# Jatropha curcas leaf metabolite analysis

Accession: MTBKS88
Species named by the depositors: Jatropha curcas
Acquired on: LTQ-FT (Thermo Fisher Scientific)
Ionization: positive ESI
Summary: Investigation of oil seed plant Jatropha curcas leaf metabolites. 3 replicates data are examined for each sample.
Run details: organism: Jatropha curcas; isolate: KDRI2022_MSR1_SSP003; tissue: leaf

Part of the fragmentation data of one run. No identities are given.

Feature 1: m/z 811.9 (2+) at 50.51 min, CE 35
{"mz_values": [666.6, 680.3, 681.0, 723.0, 737.0, 738.0, 788.3, 789.0, 793.7, 1165.6], "intensity_values": [12, 39, 18, 14, 100, 8, 10, 10, 8, 15]}

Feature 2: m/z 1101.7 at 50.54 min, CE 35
{"mz_values": [339.2, 485.3, 486.3, 607.3, 647.3, 665.3, 891.4, 892.3, 1043.5, 1083.6], "intensity_values": [5, 18, 7, 11, 27, 100, 7, 6, 18, 32]}

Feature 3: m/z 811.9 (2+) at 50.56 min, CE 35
{"mz_values": [666.3, 680.3, 681.0, 722.8, 723.6, 736.8, 737.5, 788.7, 1165.6, 1166.6], "intensity_values": [12, 57, 35, 11, 15, 73, 100, 29, 19, 17]}

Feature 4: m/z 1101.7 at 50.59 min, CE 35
{"mz_values": [485.3, 486.3, 504.3, 607.4, 647.4, 665.4, 891.5, 892.4, 1043.5, 1083.7], "intensity_values": [15, 7, 6, 10, 27, 100, 6, 7, 20, 25]}

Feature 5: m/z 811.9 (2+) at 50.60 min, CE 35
{"mz_values": [666.3, 680.3, 681.0, 722.9, 736.9, 737.6, 788.4, 789.0, 793.7, 1165.5], "intensity_values": [11, 49, 25, 12, 100, 46, 15, 12, 10, 19]}

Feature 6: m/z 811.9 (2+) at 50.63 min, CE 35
{"mz_values": [666.3, 680.3, 681.0, 723.1, 737.1, 738.0, 788.4, 789.0, 793.8, 1165.6], "intensity_values": [9, 33, 20, 13, 100, 8, 9, 11, 8, 13]}

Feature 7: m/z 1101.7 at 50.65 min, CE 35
{"mz_values": [485.3, 486.2, 504.3, 607.4, 647.3, 665.3, 891.4, 892.5, 1043.5, 1083.6], "intensity_values": [19, 7, 5, 9, 27, 100, 7, 6, 21, 29]}

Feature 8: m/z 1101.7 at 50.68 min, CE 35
{"mz_values": [339.3, 485.3, 486.3, 607.3, 647.3, 665.3, 891.4, 892.4, 1043.4, 1083.6], "intensity_values": [5, 18, 8, 9, 30, 100, 6, 7, 18, 31]}

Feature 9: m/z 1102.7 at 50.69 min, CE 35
{"mz_values": [485.3, 486.3, 647.3, 648.3, 665.3, 666.4, 892.4, 1044.4, 1083.7, 1084.6], "intensity_values": [24, 24, 29, 29, 100, 93, 13, 25, 13, 50]}

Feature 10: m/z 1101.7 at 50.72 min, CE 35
{"mz_values": [485.3, 486.3, 536.2, 607.3, 647.3, 665.3, 891.4, 892.5, 1043.5, 1083.7], "intensity_values": [18, 8, 5, 10, 31, 100, 7, 7, 20, 29]}

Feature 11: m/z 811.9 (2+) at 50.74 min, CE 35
{"mz_values": [666.3, 680.3, 681.1, 723.1, 736.8, 737.5, 788.7, 793.7, 1165.6, 1166.6], "intensity_values": [14, 55, 23, 20, 100, 61, 29, 11, 21, 10]}

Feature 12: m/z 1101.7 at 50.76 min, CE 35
{"mz_values": [339.2, 485.3, 486.2, 607.3, 647.4, 665.3, 891.4, 988.5, 1043.4, 1083.6], "intensity_values": [6, 19, 8, 9, 25, 100, 7, 6, 20, 27]}
